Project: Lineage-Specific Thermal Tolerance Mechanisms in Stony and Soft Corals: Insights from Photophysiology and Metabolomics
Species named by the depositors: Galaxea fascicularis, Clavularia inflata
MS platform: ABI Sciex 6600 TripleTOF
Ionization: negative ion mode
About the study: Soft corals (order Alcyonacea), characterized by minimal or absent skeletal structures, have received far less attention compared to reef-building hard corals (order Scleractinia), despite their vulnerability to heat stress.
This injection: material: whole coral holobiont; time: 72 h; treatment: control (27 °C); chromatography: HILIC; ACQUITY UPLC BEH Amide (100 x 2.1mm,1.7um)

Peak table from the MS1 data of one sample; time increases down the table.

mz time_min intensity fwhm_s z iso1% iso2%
277.083 0.53 6.0e6 7 - - -
202.062 0.53 6.0e6 3 - - -
330.109 0.53 3.7e6 5 - - -
304.156 0.53 2.5e6 5 - - -
155.046 0.54 1.3e7 2 - - -
408.141 0.54 9.7e6 2 - - -
639.228 0.54 9.7e6 5 - - -
369.119 0.54 9.6e6 5 - - -
348.120 0.54 8.3e6 3 - - -
204.078 0.54 7.5e6 3 - - -
413.120 0.54 7.4e6 6 - - -
545.156 0.54 6.3e6 3 - - -
115.030 0.54 6.1e6 3 - - -
204.067 0.54 5.6e6 4 - - -
366.094 0.54 5.0e6 3 - - -
107.001 0.54 4.7e6 3 - - -
221.033 0.54 4.6e6 5 - - -
251.067 0.54 4.2e6 9 - - -
143.035 0.54 4.0e6 3 - - -
205.026 0.54 3.5e6 7 - - -
610.189 0.54 3.3e6 6 - - -
159.056 0.54 3.2e6 11 - - -
383.110 0.54 3.1e6 5 - - -
378.130 0.54 3.1e6 3 - - -
335.089 0.54 3.0e6 9 - - -
141.067 0.55 1.3e7 3 - - -
434.157 0.55 1.3e7 3 - - -
155.002 0.55 1.0e7 4 - - -
210.077 0.55 9.5e6 5 - - -
87.009 0.55 9.4e6 5 - - -
334.105 0.55 9.3e6 5 - - -
499.157 0.55 9.2e6 2 - - -
251.104 0.55 9.0e6 3 - - -
99.009 0.55 8.7e6 5 - - -
487.148 0.55 7.4e6 3 - - -
497.266 0.55 7.3e6 6 - - -
614.261 0.55 7.1e6 4 - - -
358.160 0.55 6.1e6 5 - - -
318.110 0.55 5.7e6 5 - - -
178.015 0.55 4.6e6 7 - - -
100.934 0.55 4.6e6 8 - - -
472.234 0.55 4.2e6 3 - - -
260.077 0.55 2.9e6 9 - - -
289.083 0.55 2.9e6 4 - - -
545.189 0.55 2.3e6 3 - - -
713.304 0.56 1.2e7 3 1 35 -
369.132 0.56 1.2e7 2 - - -
363.119 0.56 1.2e7 3 - - -
362.099 0.56 1.2e7 3 - - -
276.063 0.56 1.1e7 3 - - -
217.062 0.56 1.1e7 4 - - -
175.051 0.56 1.0e7 4 - - -
518.240 0.56 8.9e6 3 - - -
236.057 0.56 8.9e6 5 - - -
183.041 0.56 8.6e6 3 - - -
514.182 0.56 8.0e6 3 - - -
219.041 0.56 7.6e6 4 - - -
635.221 0.56 7.4e6 3 - - -
501.164 0.56 7.4e6 3 - - -
151.015 0.56 6.6e6 5 - - -
365.200 0.56 6.0e6 2 - - -
281.067 0.56 5.9e6 5 - - -
164.035 0.56 4.3e6 9 - - -
702.226 0.56 3.4e6 4 - - -
249.153 0.57 1.2e7 2 - - -
349.104 0.57 1.1e7 3 - - -
197.057 0.57 1.0e7 4 - - -
432.105 0.57 9.7e6 3 - - -
263.067 0.57 8.6e6 3 - - -
338.088 0.57 8.3e6 4 - - -
577.179 0.57 8.2e6 2 - - -
218.094 0.57 8.1e6 3 - - -
210.041 0.57 7.8e6 9 - - -
199.073 0.57 7.7e6 7 - - -
190.051 0.57 6.3e6 5 - - -
203.046 0.57 6.0e6 4 - - -
177.043 0.57 5.6e6 3 - - -
282.098 0.57 5.6e6 5 - - -
291.062 0.57 5.4e6 3 - - -
697.298 0.57 5.2e6 3 - - -
590.446 0.57 5.2e6 3 - - -
112.971 0.57 5.1e6 3 - - -
514.245 0.57 4.7e6 3 - - -
420.105 0.57 4.4e6 3 - - -
128.035 0.57 3.4e6 7 - - -
223.029 0.57 3.3e6 5 - - -
96.963 0.57 2.2e6 4 - - -
320.088 0.57 2.2e6 3 - - -
211.072 0.58 1.3e7 4 - - -
256.083 0.58 1.2e7 5 - - -
252.099 0.58 1.1e7 3 - - -
238.084 0.58 9.6e6 5 - - -
452.131 0.58 9.1e6 5 - - -
207.078 0.58 8.7e6 3 - - -
161.036 0.58 8.1e6 3 - - -
239.031 0.58 7.6e6 3 - - -
248.093 0.58 7.5e6 3 - - -
95.014 0.58 6.7e6 9 - - -
511.157 0.58 6.6e6 3 - - -
71.014 0.58 6.4e6 6 - - -
